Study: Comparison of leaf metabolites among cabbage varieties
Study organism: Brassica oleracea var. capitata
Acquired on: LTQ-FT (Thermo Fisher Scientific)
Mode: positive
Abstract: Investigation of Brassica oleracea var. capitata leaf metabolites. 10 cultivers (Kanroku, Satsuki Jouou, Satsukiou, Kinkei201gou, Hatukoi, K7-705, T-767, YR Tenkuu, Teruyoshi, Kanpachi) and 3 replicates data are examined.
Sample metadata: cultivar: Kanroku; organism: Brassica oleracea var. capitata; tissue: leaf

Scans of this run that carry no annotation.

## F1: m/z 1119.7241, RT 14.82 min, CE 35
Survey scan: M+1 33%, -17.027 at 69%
663.5684 29
910.3862 100
916.5920 73

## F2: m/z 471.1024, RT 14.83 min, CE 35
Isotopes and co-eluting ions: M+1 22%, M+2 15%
162.1822 3
179.1534 7
199.0490 3
256.1328 5
257.2245 2
267.1980 6
272.0475 2
274.1738 6
278.0706 4
308.1535 25
325.1830 3
342.0052 100
396.0728 65
407.1471 3
453.1164 23

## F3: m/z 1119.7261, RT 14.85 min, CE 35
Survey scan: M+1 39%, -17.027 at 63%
637.1524 85
854.8230 100

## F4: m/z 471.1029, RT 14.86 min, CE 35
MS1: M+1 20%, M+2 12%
162.1058 2
179.0038 9
199.1392 5
245.1626 4
256.1145 6
267.0087 9
274.1986 4
278.0894 4
308.1199 34
309.1699 4
325.0740 4
342.0739 100
396.1334 78
407.0016 3
453.0230 27

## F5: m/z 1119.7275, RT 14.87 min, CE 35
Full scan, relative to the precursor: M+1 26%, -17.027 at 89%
617.3877 100

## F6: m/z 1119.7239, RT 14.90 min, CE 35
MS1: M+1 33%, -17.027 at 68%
697.2034 29
877.5387 27
1022.7692 65
1069.4290 100
1101.8062 91

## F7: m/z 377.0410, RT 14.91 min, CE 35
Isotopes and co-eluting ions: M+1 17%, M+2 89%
307.9801 28
308.9490 100

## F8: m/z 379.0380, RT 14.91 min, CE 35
310.0141 30
311.0029 100

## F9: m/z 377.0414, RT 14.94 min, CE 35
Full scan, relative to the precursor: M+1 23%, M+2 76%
307.9771 30
308.9726 100

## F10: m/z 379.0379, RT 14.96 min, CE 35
310.0103 30
310.9924 100

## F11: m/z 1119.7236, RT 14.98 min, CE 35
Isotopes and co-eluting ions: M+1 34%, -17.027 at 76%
601.0320 27
672.2550 100
697.0825 81

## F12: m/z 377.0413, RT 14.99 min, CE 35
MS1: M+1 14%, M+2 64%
307.9984 31
308.9707 100

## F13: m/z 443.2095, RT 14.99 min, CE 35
221.0774 88
222.0688 100
383.0243 3
383.9487 6

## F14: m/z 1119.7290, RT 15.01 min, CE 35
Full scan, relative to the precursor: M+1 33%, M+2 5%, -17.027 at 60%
783.6101 81
1008.4933 59
1083.1978 33
1091.8064 53
1102.5818 100

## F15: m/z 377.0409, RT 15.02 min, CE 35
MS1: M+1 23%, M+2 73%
307.9723 33
308.9822 100

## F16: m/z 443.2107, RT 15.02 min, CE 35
221.0794 81
222.1189 100
382.9893 2
383.9399 7

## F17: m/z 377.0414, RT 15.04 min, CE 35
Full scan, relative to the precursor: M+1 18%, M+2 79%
307.9867 31
309.0094 100

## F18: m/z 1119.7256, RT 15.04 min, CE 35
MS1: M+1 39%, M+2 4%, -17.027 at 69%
750.5014 71
1008.8021 81
1033.2346 89
1101.0953 100

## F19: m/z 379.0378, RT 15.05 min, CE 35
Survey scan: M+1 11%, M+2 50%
310.1574 41
311.0227 100

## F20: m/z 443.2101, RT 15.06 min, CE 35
221.1401 94
222.1449 100
383.8873 8

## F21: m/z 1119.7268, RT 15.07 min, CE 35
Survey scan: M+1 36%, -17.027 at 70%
537.6679 14
816.4484 22
833.5820 100

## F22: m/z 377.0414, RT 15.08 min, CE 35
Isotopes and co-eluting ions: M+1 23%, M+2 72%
308.0086 29
309.0659 100

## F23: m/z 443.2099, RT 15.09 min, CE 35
221.1488 91
222.2047 100
384.0558 7

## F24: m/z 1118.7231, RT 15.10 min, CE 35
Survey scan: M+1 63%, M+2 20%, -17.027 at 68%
667.0968 100

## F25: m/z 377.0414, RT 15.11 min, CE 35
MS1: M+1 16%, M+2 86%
308.0031 30
308.9933 100

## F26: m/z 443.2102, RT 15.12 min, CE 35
221.0559 91
222.0661 100
383.0239 3
384.0100 6

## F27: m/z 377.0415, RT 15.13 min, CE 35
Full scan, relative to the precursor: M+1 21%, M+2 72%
308.0254 27
308.9839 100

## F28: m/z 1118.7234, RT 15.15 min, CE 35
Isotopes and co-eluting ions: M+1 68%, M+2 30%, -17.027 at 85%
795.4018 100

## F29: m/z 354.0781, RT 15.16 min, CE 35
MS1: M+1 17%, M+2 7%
177.0641 8
207.9966 12
225.0201 100
279.0691 11

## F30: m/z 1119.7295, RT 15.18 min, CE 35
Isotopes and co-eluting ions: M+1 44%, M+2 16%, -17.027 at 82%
979.3414 57
985.2686 78
1021.3420 100
1078.2549 49

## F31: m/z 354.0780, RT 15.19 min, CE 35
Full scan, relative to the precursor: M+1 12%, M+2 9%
130.1418 3
177.1506 7
207.8830 13
224.9928 100
279.0377 10

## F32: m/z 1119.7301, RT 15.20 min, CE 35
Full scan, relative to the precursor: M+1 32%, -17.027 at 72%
763.4945 18
964.2518 100

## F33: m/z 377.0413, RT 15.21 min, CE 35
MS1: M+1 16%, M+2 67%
307.9785 30
308.9568 100

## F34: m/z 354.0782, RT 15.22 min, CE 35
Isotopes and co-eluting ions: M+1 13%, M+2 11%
130.1646 3
177.1577 8
207.9378 12
225.0284 100
279.1130 11

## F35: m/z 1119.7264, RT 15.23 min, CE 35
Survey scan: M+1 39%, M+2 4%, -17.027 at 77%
799.1604 37
1055.7465 82
1091.7733 100

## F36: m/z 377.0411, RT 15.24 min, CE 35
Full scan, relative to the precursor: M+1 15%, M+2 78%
308.0433 36
309.0631 100

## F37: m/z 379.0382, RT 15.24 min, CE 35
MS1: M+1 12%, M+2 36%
310.0855 42
310.9650 100

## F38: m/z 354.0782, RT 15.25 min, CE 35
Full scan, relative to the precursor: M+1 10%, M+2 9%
130.1546 5
177.0955 7
207.9167 12
225.0349 100
279.0314 10

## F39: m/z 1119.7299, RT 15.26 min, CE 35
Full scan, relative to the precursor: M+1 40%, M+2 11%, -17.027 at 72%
763.5296 48
845.2217 100
861.5056 84
1091.6538 36
1101.8187 16

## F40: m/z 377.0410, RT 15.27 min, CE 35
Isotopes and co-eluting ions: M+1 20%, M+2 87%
307.9320 27
308.9513 100

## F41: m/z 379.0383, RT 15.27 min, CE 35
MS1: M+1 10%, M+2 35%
310.0399 39
310.9674 100

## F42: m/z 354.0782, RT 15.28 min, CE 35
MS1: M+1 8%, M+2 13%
130.1069 4
177.1246 8
207.9331 12
225.0241 100
279.0918 9
336.0940 2

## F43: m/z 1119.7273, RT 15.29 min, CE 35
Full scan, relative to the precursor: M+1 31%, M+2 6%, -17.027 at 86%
755.7274 53
1075.7324 47
1091.8571 100

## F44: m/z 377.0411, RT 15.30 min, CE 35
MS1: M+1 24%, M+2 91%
308.1254 39
309.0244 100

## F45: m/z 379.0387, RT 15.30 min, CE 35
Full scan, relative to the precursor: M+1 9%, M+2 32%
309.9661 31
310.9523 100

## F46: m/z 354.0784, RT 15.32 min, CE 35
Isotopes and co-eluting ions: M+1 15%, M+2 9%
130.1591 4
177.0271 8
207.9812 12
225.0331 100
279.0422 10

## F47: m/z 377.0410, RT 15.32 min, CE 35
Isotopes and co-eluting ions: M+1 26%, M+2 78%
308.0142 32
308.9658 100

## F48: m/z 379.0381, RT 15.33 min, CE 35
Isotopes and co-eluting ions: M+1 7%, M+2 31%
310.0688 43
310.9641 100

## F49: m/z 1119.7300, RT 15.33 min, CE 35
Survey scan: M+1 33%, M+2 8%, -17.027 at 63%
939.2705 100

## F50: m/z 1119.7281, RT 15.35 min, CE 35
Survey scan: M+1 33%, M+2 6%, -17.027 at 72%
1075.6124 100

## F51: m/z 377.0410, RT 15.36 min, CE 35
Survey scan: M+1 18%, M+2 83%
308.0421 38
308.9570 100

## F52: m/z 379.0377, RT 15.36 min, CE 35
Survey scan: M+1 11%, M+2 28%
309.9726 33
310.9534 100

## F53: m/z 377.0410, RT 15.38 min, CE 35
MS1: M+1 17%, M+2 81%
307.9789 32
309.0390 100

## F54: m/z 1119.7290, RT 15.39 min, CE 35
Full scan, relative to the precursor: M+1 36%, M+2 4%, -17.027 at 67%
910.5533 38
1092.8540 37
1101.6112 100

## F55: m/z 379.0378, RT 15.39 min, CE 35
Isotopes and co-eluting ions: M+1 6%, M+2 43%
310.0359 40
310.9692 100

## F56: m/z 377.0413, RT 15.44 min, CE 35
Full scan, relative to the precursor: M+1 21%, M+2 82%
307.9969 29
308.9949 100

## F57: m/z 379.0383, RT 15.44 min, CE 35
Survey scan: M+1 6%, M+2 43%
310.0491 39
310.9665 100

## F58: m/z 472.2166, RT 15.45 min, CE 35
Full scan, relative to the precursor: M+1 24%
251.1121 100

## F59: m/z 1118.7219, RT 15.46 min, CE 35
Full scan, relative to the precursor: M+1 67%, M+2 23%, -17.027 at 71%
696.8395 100

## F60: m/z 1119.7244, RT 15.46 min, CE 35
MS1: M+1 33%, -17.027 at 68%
1020.1622 100

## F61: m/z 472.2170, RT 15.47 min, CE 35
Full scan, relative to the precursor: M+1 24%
251.0884 100

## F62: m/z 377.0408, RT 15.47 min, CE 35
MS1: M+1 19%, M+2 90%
307.9782 32
308.9518 100

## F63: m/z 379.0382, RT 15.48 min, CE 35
310.0049 32
310.9674 100
